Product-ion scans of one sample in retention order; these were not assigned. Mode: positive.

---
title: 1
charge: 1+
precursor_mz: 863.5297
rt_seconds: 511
mz_values: [60.0564, 60.0646, 70.9872, 75.9080, 79.0550, 86.0970, 91.9294, 118.9421, 184.0737, 185.0769, 594.4572]
intensity_values: [5, 4, 4, 5, 4, 22, 35, 5, 100, 6, 7]

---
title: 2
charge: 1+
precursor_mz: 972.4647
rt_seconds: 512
mz_values: [71.0737, 86.0972, 91.9332, 125.0002, 184.0737, 185.0775, 936.4938, 972.4622]
intensity_values: [2, 23, 6, 18, 100, 7, 2, 15]

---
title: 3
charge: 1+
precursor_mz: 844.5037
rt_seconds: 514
mz_values: [59.0612, 86.0971, 91.9309, 104.1076, 125.0002, 184.0736, 823.7401, 844.5031]
intensity_values: [3, 24, 8, 3, 11, 100, 2, 13]

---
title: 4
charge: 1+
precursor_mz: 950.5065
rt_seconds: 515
mz_values: [86.0972, 91.9334, 125.0003, 139.0158, 184.0738, 185.0771, 198.0892, 914.5224, 950.5001]
intensity_values: [25, 5, 13, 2, 100, 6, 7, 6, 20]

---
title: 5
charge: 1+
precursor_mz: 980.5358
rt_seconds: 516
mz_values: [86.0972, 91.9311, 125.0000, 184.0737, 198.0907, 944.5446, 980.5395]
intensity_values: [23, 13, 12, 100, 3, 4, 11]

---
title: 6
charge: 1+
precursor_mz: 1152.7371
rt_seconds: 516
mz_values: [91.9288, 91.9340, 163.0389, 184.0737, 188.0834, 203.1066, 217.1583, 219.0804, 219.1017, 219.1739, 220.1049, 259.1487, 259.1695, 259.1972, 260.1725, 745.3974, 911.4395, 967.5089, 968.5251, 1152.7427]
intensity_values: [3, 2, 41, 9, 6, 23, 3, 2, 69, 18, 3, 2, 100, 3, 9, 2, 2, 6, 3, 14]

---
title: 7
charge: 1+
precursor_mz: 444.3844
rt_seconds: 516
mz_values: [57.0707, 59.0613, 69.0708, 71.0864, 73.0291, 81.0705, 91.9278, 91.9341, 95.0862, 129.0562, 150.0916, 178.0866, 179.0906, 297.2442, 444.3839]
intensity_values: [4, 37, 3, 4, 3, 3, 10, 12, 3, 3, 24, 100, 5, 3, 64]

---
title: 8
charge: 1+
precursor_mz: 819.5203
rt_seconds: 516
mz_values: [59.0612, 60.0816, 86.0971, 91.9282, 91.9332, 104.1071, 125.0001, 184.0736, 314.7067, 409.3652, 498.8100, 577.7312, 801.5048, 802.5063]
intensity_values: [2, 4, 22, 4, 4, 3, 11, 100, 2, 2, 2, 2, 14, 4]

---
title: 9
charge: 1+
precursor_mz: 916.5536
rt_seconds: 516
mz_values: [86.0971, 91.9302, 124.9999, 184.0738, 185.0778, 469.3297, 833.2947, 916.5493]
intensity_values: [19, 13, 12, 100, 2, 9, 2, 6]

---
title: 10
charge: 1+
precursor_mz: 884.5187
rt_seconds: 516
mz_values: [86.0971, 125.0003, 184.0736, 185.0781, 884.5125]
intensity_values: [26, 10, 100, 9, 11]

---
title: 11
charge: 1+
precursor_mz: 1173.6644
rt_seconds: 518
mz_values: [86.0970, 91.9293, 105.9157, 105.9821, 184.0731, 204.1533, 230.2368, 453.9425, 470.2748, 1173.6647]
intensity_values: [3, 15, 2, 2, 5, 3, 2, 2, 3, 100]

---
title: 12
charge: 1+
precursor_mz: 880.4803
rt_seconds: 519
mz_values: [86.0972, 91.9281, 91.9344, 125.0003, 184.0737, 185.0774, 880.4709]
intensity_values: [20, 8, 5, 11, 100, 5, 10]

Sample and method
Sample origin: Homo sapiens
Instrument: Q-Exactive
Preparation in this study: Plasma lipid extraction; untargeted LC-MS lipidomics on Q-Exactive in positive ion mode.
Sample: clinical group: normal control; material: plasma; method: positive mode LC-MS, Q-Exactive
Project: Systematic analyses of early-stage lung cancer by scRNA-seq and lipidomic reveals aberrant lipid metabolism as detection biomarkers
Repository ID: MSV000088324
